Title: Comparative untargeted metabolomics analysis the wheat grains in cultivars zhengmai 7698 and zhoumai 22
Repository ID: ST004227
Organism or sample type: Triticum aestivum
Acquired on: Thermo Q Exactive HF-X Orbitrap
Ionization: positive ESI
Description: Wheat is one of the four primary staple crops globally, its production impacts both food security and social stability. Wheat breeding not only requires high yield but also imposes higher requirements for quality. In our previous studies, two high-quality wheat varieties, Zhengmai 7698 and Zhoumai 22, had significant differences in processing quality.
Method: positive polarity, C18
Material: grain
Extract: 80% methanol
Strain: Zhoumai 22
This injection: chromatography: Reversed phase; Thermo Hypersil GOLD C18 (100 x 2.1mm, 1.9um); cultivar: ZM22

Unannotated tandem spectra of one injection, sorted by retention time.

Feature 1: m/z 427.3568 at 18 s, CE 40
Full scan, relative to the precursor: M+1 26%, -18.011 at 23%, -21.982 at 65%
300.9603 1000 / 304.1205 488 / 72.0215 479 / 104.1025 446

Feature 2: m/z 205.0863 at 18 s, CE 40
58.0658 1000 / 160.0752 60 / 146.0598 56 / 149.0238 41

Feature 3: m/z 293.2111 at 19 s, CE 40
216.1014 1000 / 216.0751 253 / 231.1076 123 / 232.9875 122

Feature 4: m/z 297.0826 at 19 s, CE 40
283.0285 1000 / 292.3361 918 / 273.2296 720 / 294.9578 688 / 231.2902 661

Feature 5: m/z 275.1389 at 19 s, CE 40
275.1396 1000 / 247.1459 207 / 261.8596 198 / 81.0703 180

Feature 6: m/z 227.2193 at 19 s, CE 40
59.0318 1000 / 91.0576 745 / 77.0421 655 / 93.0368 567 / 75.0267 516 / 105.0733 344 / 73.0473 320 / 61.0113 281 / 167.0701 257 / 105.8955 251 / 148.0767 248 / 57.0704 244 / 66.8845 227 / 104.1199 206

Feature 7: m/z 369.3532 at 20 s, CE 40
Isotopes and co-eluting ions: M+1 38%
215.1811 1000 / 300.9461 192 / 215.1563 166 / 93.0370 129

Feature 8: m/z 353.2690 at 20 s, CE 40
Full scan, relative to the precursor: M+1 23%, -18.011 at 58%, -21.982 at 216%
219.1890 1000 / 300.9523 325 / 153.8205 200 / 73.9631 184 / 70.0386 163

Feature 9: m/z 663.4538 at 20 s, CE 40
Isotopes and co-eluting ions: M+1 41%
300.9680 1000 / 374.9954 777 / 85.9825 753 / 221.1343 718 / 223.8547 627

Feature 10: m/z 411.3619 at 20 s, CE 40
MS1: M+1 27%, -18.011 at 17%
300.9505 1000 / 204.1515 655 / 411.3609 646 / 275.7814 643 / 274.8648 621 / 166.0485 599 / 372.3483 591 / 83.0859 583 / 195.8657 551

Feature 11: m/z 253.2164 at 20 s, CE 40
214.6565 1000 / 62.4079 134 / 60.0006 74 / 73.4262 72 / 59.9149 68 / 66.3851 61

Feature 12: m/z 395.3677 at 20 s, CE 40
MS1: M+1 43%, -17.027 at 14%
217.1357 1000 / 300.9727 250 / 395.3654 153 / 278.9013 147 / 68.9497 131

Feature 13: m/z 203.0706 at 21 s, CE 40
91.0548 1000 / 97.0498 768

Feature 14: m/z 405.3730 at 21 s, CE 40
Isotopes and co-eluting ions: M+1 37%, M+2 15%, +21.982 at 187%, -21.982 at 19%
217.8994 1000 / 405.3729 488 / 300.9692 431 / 60.9500 161

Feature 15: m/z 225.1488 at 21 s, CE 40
216.0788 1000 / 216.1056 837 / 107.0496 207

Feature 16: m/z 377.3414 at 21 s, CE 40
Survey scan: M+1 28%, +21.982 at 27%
377.3414 1000 / 142.0228 482 / 100.1336 444 / 303.6719 439

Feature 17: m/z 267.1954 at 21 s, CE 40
136.0620 1000 / 141.0319 484 / 221.9273 481 / 51.9620 450 / 58.9484 420

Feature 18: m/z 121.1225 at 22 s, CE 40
62.4073 1000 / 62.4103 971 / 92.5190 857 / 63.9907 827 / 78.6777 813 / 81.7408 776 / 78.4864 759 / 89.6032 742 / 97.6623 739 / 68.9707 702

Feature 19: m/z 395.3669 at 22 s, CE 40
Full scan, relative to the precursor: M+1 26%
270.0855 1000 / 395.3655 987 / 282.7238 896 / 83.0850 877 / 63.0244 845 / 300.9739 830 / 332.8479 771

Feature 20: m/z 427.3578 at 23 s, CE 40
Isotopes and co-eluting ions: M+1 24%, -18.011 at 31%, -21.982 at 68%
300.9834 1000 / 243.0235 502 / 293.9108 491 / 282.2508 418 / 121.8669 403

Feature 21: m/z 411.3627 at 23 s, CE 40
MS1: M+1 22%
411.3620 1000 / 217.1536 916 / 300.9553 898 / 299.9489 871

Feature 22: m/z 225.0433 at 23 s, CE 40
214.9618 1000 / 225.0434 271 / 92.9020 84 / 95.0859 82

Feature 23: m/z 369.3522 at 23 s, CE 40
300.9481 1000 / 300.9809 660 / 166.9724 590 / 147.9995 465

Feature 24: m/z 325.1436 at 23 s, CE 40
62.0608 1000 / 249.0529 989 / 233.0601 835 / 86.9360 774

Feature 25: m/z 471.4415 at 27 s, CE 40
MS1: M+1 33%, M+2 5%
300.9628 1000 / 297.9519 336 / 59.0319 321 / 77.0421 315 / 233.1705 292 / 245.2283 288 / 471.4416 262 / 63.9225 240 / 303.3602 237

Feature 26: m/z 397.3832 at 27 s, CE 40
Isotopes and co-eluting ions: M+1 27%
397.3824 1000 / 300.9704 944 / 370.7966 500 / 83.0859 490 / 275.9014 465 / 334.3002 460 / 99.0334 435 / 94.9573 431 / 142.8792 423 / 51.0386 375

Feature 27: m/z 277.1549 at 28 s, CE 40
277.1543 1000 / 114.0916 289

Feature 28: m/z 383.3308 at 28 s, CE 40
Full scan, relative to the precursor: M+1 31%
217.1727 1000 / 383.3287 746 / 300.9721 370 / 81.0703 306

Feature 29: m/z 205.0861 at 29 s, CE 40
58.0659 1000 / 146.0599 43 / 81.0341 43

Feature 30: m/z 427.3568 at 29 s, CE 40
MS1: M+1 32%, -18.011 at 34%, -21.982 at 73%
215.0965 1000 / 300.9729 199 / 427.3573 134 / 337.0365 90 / 101.9023 78 / 71.9128 75 / 59.9149 70

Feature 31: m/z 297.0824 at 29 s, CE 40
281.0569 1000 / 81.0706 886 / 73.0475 858 / 228.0564 839 / 118.1278 771 / 88.9976 762 / 56.0316 743

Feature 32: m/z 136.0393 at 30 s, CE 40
73.3369 1000 / 60.7603 922 / 70.1902 877 / 118.7507 846 / 75.7678 833 / 69.5438 814 / 106.2411 796 / 93.9216 786

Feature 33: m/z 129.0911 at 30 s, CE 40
62.3855 1000 / 77.4505 916 / 125.6465 910 / 100.2081 877 / 82.5344 831 / 93.6092 831

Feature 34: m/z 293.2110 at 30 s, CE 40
293.2104 1000 / 155.1646 836 / 110.9291 797 / 89.0844 725

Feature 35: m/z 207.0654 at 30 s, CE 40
164.0708 1000 / 146.0597 782 / 189.1029 311 / 207.0660 294 / 95.0855 231 / 160.0762 174 / 189.1281 114 / 93.9317 109 / 52.9426 102 / 94.0162 100 / 76.9623 94 / 95.0789 94

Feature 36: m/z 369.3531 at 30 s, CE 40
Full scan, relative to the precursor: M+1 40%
221.5472 1000 / 300.9498 350 / 62.4053 341 / 93.0370 333 / 308.8623 332 / 122.6851 329 / 150.2905 308 / 164.4122 305 / 52.5718 300 / 50.8413 270 / 71.7371 269

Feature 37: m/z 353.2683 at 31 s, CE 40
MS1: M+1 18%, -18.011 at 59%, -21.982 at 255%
217.1206 1000 / 217.1460 413 / 300.9653 398 / 78.9366 184 / 113.1176 167

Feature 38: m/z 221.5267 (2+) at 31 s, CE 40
58.0658 1000 / 192.9112 75 / 148.0758 64 / 160.0758 64 / 84.9602 63 / 174.9693 60 / 174.9006 57 / 74.0607 41

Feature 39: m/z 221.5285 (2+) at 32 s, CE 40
58.0659 1000 / 192.9113 88 / 174.9007 78 / 160.0759 65 / 148.0757 64 / 74.0607 40

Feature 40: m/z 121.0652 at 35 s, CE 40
84.9603 1000 / 111.0237 302 / 88.9531 250 / 97.0082 175 / 58.9435 135 / 102.9706 130 / 104.9486 129 / 91.9409 124 / 106.9639 94 / 75.9459 92 / 92.9483 85 / 55.9352 80 / 78.9978 60 / 72.9381 56 / 57.9357 54 / 98.8515 44

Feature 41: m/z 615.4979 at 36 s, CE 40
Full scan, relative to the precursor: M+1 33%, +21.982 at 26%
615.4965 1000 / 300.9572 133 / 95.0864 86 / 67.0550 75 / 81.0708 56 / 149.0845 56

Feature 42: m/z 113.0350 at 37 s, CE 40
99.0038 1000 / 73.8769 638

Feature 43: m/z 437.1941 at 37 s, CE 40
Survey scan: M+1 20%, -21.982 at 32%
437.1897 1000 / 300.9577 59 / 155.1947 33 / 148.1859 31 / 349.0852 29 / 102.8727 29 / 123.1175 29 / 62.9298 24

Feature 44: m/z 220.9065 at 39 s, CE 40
58.0658 1000 / 220.9060 82 / 148.0757 68 / 160.0756 67 / 174.9007 41

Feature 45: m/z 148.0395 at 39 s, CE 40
103.9395 1000 / 84.9602 930 / 137.6506 822 / 65.5634 819 / 62.6902 714 / 52.6664 683

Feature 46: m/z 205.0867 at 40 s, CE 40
58.0658 1000 / 191.9721 62 / 190.9975 52 / 177.9566 48 / 145.9668 43

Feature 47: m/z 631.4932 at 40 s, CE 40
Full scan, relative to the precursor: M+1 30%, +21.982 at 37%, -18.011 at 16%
631.4890 1000 / 300.9835 180 / 551.1797 75 / 156.0584 69 / 430.7387 64 / 378.4262 64 / 67.0746 58

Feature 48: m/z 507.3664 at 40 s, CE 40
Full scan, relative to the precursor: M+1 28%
507.3679 1000 / 216.7925 603 / 300.9745 145 / 216.7678 98 / 295.3196 96 / 292.0316 85

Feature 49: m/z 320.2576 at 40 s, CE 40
320.2575 1000 / 216.8738 130 / 280.8684 113 / 208.8823 111 / 226.8947 102 / 300.9549 97 / 306.9019 91 / 118.8957 75 / 71.0862 68 / 65.0394 64

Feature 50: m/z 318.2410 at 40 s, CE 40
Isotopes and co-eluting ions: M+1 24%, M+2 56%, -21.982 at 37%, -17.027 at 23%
318.2424 1000 / 216.7477 576 / 218.8696 203 / 300.9546 202 / 84.9603 146 / 181.0509 130 / 96.9972 92 / 51.9407 91 / 134.9337 91 / 276.2520 88

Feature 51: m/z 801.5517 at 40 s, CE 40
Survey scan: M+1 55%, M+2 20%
801.5446 1000 / 214.7603 821 / 300.9613 557 / 743.8709 176 / 81.0706 167 / 521.3063 159 / 482.6846 151 / 610.2552 140 / 313.7431 138 / 252.9926 134 / 259.0864 134

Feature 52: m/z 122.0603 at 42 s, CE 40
55.9352 1000 / 95.0498 836 / 72.9379 813 / 71.9298 521 / 60.9390 508 / 113.0195 371 / 94.9442 355

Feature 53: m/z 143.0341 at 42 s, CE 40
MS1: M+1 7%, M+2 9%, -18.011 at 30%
84.9603 1000 / 143.0339 211 / 102.9707 131 / 116.9719 102

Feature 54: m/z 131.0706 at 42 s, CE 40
55.9352 1000 / 84.9604 696 / 72.9377 539 / 117.9459 364 / 90.9481 341 / 105.9349 272 / 99.9354 187 / 55.9460 179 / 70.9585 164 / 123.9452 139 / 102.9691 124 / 54.9475 101 / 71.9299 91 / 54.0102 72 / 118.9426 70 / 51.9054 65 / 59.0183 59

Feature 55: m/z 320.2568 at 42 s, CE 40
320.2579 1000 / 208.8832 238 / 300.9626 206 / 280.8681 192 / 216.8746 190 / 226.8936 168 / 56.9654 139 / 306.9041 113 / 72.9374 93 / 248.8768 87 / 256.8667 85 / 84.9600 74

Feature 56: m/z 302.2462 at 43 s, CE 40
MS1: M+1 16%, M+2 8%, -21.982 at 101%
302.2472 1000 / 220.1707 81 / 164.1073 69 / 136.1126 34 / 289.3107 30 / 55.0549 29

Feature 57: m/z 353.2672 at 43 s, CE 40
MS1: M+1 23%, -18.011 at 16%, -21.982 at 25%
353.2690 1000 / 81.0707 154 / 300.9675 106 / 208.8847 98 / 69.0705 92 / 84.9601 90 / 78.9008 85 / 79.0555 81 / 184.7833 77 / 78.9091 76 / 68.9208 74

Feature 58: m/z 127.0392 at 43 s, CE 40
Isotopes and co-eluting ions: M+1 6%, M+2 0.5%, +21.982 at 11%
127.0393 1000 / 105.3675 196 / 52.2522 166 / 99.9458 162

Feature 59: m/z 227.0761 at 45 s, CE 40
183.9123 1000 / 201.9229 502 / 55.9352 342 / 219.9336 134 / 144.9973 124 / 213.9226 122 / 130.9819 108 / 203.9391 100 / 90.9771 97 / 185.0286 89 / 167.0711 80 / 196.9206 77 / 209.9276 76 / 168.9253 75 / 169.9327 70 / 187.0453 64 / 185.9275 61 / 186.9354 43

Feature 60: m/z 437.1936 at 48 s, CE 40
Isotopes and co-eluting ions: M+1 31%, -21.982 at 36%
437.1906 1000 / 218.8600 166 / 218.8333 102 / 300.9560 77 / 406.9590 47
